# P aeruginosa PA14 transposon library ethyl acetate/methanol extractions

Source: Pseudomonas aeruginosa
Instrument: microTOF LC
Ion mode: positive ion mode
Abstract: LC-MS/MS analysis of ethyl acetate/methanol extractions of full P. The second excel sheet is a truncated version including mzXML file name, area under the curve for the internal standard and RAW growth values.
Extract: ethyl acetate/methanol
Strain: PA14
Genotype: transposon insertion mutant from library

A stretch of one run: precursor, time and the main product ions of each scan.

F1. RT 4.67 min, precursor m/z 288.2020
130.0654,1;144.0466,1;146.0606,3;147.0676,3;158.0610,2;159.0696,22;160.0723,2;162.0562,7;163.0604,1;172.0767,7;173.0831,1;175.0638,12;176.0685,3;186.0885,8;187.0905,1;188.0726,4;189.0754,1;200.1058,2;214.1232,2;270.1851,1;286.1847,5;288.1986,100

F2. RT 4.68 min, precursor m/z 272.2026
116.0629,2;146.0627,5;147.0678,3;158.0595,4;159.0706,31;160.0762,7;168.0815,2;172.0770,19;173.0849,3;175.0634,10;176.0872,2;182.0696,2;184.0804,31;185.0820,17;186.0629,12;187.0921,2;188.0714,5;189.0764,2;198.0929,3;214.1214,3;270.1848,41;272.2010,100

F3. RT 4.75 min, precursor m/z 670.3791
153.0617,18;153.1202,13;182.9907,11;185.0114,19;197.0464,10;211.1310,22;246.0992,12;281.1318,14;305.1211,11;315.1035,63;329.1544,11;331.1467,11;339.1705,11;349.1541,17;357.2090,11;381.2623,100;382.2647,16;409.1723,16;409.7943,10;503.2441,51;527.3173,35;528.3072,11

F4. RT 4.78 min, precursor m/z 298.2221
145.0514,1;146.0611,2;158.0589,2;159.0694,29;160.0742,7;172.0766,35;173.0822,6;174.0838,1;183.0726,1;184.0767,4;185.0802,2;186.0915,3;196.0777,1;198.0899,3;199.0995,2;210.0924,2;211.1012,1;214.1236,1;296.2038,8;298.2192,100

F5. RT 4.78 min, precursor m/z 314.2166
144.0448,5;146.0632,8;158.0609,11;159.0694,34;160.0767,12;162.0561,9;172.0755,20;174.0572,7;175.0630,19;176.0710,8;183.0721,6;184.0764,38;185.0841,10;186.0909,13;188.0714,11;196.0784,12;198.0906,7;210.0912,6;224.1069,5;296.2034,14;312.2022,13;314.2128,100

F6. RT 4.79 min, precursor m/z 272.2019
84.9606,5;146.0625,13;159.0694,48;160.0687,6;161.0492,5;168.0807,10;169.0987,4;172.0762,28;173.0892,8;175.0682,23;176.0651,5;182.1040,4;184.0759,41;185.0841,31;186.0871,25;200.0814,5;201.0846,6;211.1036,4;214.1242,7;226.1238,4;270.1858,58;272.2019,100

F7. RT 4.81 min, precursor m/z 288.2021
146.0607,3;147.0690,4;159.0699,1;175.0655,29;176.0689,4;186.0559,7;187.0609,1;188.0725,8;189.0767,2;202.0861,1;286.1834,8;288.1991,100

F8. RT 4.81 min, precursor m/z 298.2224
130.0651,1;145.0556,1;146.0610,2;158.0595,1;159.0694,27;160.0752,4;172.0766,28;173.0826,6;183.0677,2;184.0770,7;185.0820,1;186.0880,2;198.0889,3;199.0990,2;200.1065,1;210.0930,1;296.2014,4;298.2197,100

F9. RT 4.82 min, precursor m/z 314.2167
146.0624,11;158.0596,9;159.0701,36;160.0740,12;162.0563,13;172.0773,26;174.0571,7;175.0624,27;184.0767,33;185.0847,5;186.0866,8;188.0719,13;189.0779,5;196.0776,6;198.0942,12;199.0979,4;202.0897,4;216.1003,5;224.1075,4;296.2039,7;312.2154,4;314.2141,100

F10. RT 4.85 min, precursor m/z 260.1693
92.0589,2;104.0515,2;130.0715,2;146.0605,6;147.0690,8;159.0699,2;162.0598,2;165.0946,1;172.0792,2;175.0628,27;176.0713,10;177.0646,2;186.0509,4;188.0731,5;189.0849,1;200.0724,4;202.0885,2;258.1515,4;260.1655,100

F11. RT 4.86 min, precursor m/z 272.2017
131.0769,4;146.0626,5;147.0735,4;158.0623,6;159.0665,46;160.0721,12;172.0793,10;173.0756,5;174.0497,6;175.0629,23;183.0601,8;184.0767,46;185.0863,16;186.0744,5;187.0652,7;188.0700,6;198.0994,5;200.0796,6;227.1699,5;270.1916,42;272.1988,100

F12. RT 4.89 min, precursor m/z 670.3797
147.0655,8;169.0465,7;171.1364,20;185.0141,10;211.1321,8;221.0362,9;245.0307,7;263.0401,10;264.0438,8;286.1884,7;315.1046,51;316.1109,11;333.1200,10;381.2620,100;382.2518,7;409.1653,10;434.2124,6;503.2477,22;519.2010,9;527.3220,17;537.2230,18;561.2830,6

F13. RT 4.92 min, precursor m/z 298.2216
104.0578,5;111.1244,5;130.0686,5;156.0795,6;158.0541,8;159.0690,100;160.0723,34;168.0826,19;170.0614,8;172.0762,65;173.0824,15;175.0632,13;176.0636,7;183.0711,6;184.0755,72;185.0813,50;186.0883,22;198.0963,16;210.0937,10;225.0992,5;238.1256,5;296.2001,24

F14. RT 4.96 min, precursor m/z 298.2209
130.0589,1;146.0644,2;159.0681,23;160.0719,6;168.0822,4;169.0904,1;172.0756,15;173.0855,3;175.0600,1;183.0756,2;184.0767,29;185.0850,19;186.0871,4;188.0698,2;196.0836,1;198.0928,5;200.1065,1;211.0944,2;214.1190,1;289.2266,1;296.2016,5;298.2194,100

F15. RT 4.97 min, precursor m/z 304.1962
159.0677,41;160.0729,23;162.0538,13;172.0757,11;173.0810,14;174.0571,9;175.0643,75;176.0758,21;186.0873,15;187.0985,10;188.0707,20;190.0945,8;200.0735,13;202.0821,9;204.0693,8;212.2415,11;215.1234,8;230.1190,15;286.1746,21;301.2316,42;302.2165,100;304.1995,39

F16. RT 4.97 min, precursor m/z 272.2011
130.0677,8;146.0658,9;158.0622,12;159.0676,17;172.0819,18;173.0838,13;184.0771,30;185.0902,21;186.0598,35;188.0735,10;190.0857,11;199.1010,8;200.0916,11;202.0677,10;215.1140,6;270.1846,45;270.3159,8;272.2011,100

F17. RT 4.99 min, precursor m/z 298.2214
145.0520,1;146.0588,2;158.0620,1;159.0686,31;160.0758,5;167.9483,1;168.0794,5;172.0748,14;173.0805,3;175.0606,2;179.0715,1;184.0765,30;185.0843,19;186.0911,9;198.0904,3;199.0977,2;210.0966,2;211.1033,2;228.1332,2;296.1935,5;298.2181,100

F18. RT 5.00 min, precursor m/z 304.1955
128.0585,12;146.0546,13;159.0702,58;160.0715,44;161.0791,13;172.0771,46;173.0767,48;174.0651,15;175.0625,98;176.0707,15;177.0544,12;178.0495,19;184.0757,13;186.0889,12;202.0869,44;214.0820,14;216.0964,12;286.1801,38;287.1810,12;301.2373,100;302.2218,78;304.1951,19

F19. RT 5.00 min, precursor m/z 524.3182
73.0657,13;97.0663,8;105.0680,8;153.1264,20;154.1241,9;169.0405,10;171.1436,8;187.0569,10;205.0353,7;211.1310,24;225.0799,12;245.1103,7;246.1292,10;284.1860,7;305.1244,8;313.1597,9;316.2466,7;317.1201,8;331.1540,9;355.1790,9;357.1859,82;381.2623,100

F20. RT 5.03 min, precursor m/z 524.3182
135.0172,10;153.1263,30;171.1423,10;187.0609,17;211.1339,37;212.1326,16;221.1100,8;245.0306,15;245.1033,8;268.1507,8;269.1118,8;277.1704,9;305.1274,11;309.1908,8;337.1897,8;357.1900,54;358.1906,12;362.7874,8;379.2381,17;381.2647,100;398.2258,8;483.5822,11

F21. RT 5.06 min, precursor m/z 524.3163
71.0479,7;85.0312,12;142.9976,11;158.9934,10;169.0445,16;177.0106,7;187.0575,17;209.0876,8;211.1308,100;253.1355,6;263.0474,6;263.1182,8;264.0444,6;287.1149,14;305.1321,7;330.1350,8;357.1852,61;358.1861,6;381.2595,91;399.2274,6;416.2336,6;433.2591,9

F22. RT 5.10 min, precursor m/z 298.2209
145.0551,2;159.0685,26;160.0745,2;168.0841,4;172.0773,23;173.0805,2;175.0685,1;182.8100,2;184.0766,32;185.0839,20;186.0893,8;187.0921,3;188.0668,1;198.0908,3;199.1100,1;200.1081,2;210.0915,2;211.1036,1;212.1100,1;239.2583,1;296.1926,3;298.2178,100

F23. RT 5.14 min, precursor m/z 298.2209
159.0691,27;160.0721,2;168.0835,4;169.0841,1;172.0768,12;173.0849,3;174.0831,1;184.0763,37;185.0827,22;186.0913,11;198.0965,5;199.0961,1;228.1313,1;298.2185,100

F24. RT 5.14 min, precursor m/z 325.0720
96.0768,9;120.0503,14;146.0289,34;158.0621,8;159.0678,45;160.0774,31;162.0537,10;168.0807,18;172.0768,100;180.0454,13;181.0389,8;183.0669,19;184.0791,76;185.0793,20;186.0938,23;190.0311,64;191.0381,27;198.0949,67;199.1004,29;214.1241,13;225.1140,15;238.1257,8

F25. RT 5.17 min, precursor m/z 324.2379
120.0474,7;146.0272,19;159.0678,24;160.0787,18;168.0863,6;172.0744,40;173.0784,5;180.0505,8;183.0688,7;184.0761,25;185.0861,14;186.0892,12;190.0302,16;191.0334,4;197.0804,6;198.0920,23;199.0958,9;200.1051,4;212.1030,5;222.1258,5;261.0595,4;324.2348,100

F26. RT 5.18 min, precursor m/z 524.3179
108.0885,6;135.1174,8;153.1252,8;158.9933,6;169.0492,15;171.1406,17;185.0057,6;187.0638,9;211.1336,48;245.0311,9;263.1186,6;286.1781,5;298.2171,6;311.1223,8;323.1310,9;331.1548,10;339.1714,6;357.1851,54;381.2616,100;382.2523,8;424.1906,6;482.1826,6

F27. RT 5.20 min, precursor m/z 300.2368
159.0693,20;160.0737,3;168.0819,2;172.0772,12;173.0797,3;184.0774,18;185.0833,11;186.0909,4;198.0931,2;200.1050,1;298.2193,45;300.2340,100

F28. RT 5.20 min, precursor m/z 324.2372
70.9995,7;99.0230,7;114.0393,8;128.0588,6;144.0513,5;146.0297,12;152.1408,5;159.0685,23;160.0713,9;172.0711,44;173.0785,6;178.0329,6;183.0688,9;184.0771,23;185.0842,19;186.0880,6;190.0357,35;198.0955,35;199.0973,14;306.0834,6;319.3608,6;324.2326,100

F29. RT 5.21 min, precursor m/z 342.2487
79.0513,33;121.0667,34;153.1330,35;158.0544,47;159.0819,57;160.0789,37;172.0751,95;176.0653,100;185.0810,34;186.0537,72;198.0889,41;200.1098,75;210.0956,40;212.0959,29;228.1413,43;238.1359,29;244.1339,39;284.2082,33;322.2263,29;324.2390,49;340.2311,100;340.3815,30

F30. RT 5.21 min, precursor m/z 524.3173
71.0489,9;83.0504,9;85.0312,9;87.0472,6;142.9975,6;153.1296,14;171.1387,10;185.0144,9;187.0544,11;210.1048,6;211.1319,100;245.0310,7;245.1009,10;247.1108,6;263.1081,6;305.1305,10;357.1891,83;381.2593,95;382.2771,8;391.1479,8;415.2350,15;433.2490,8
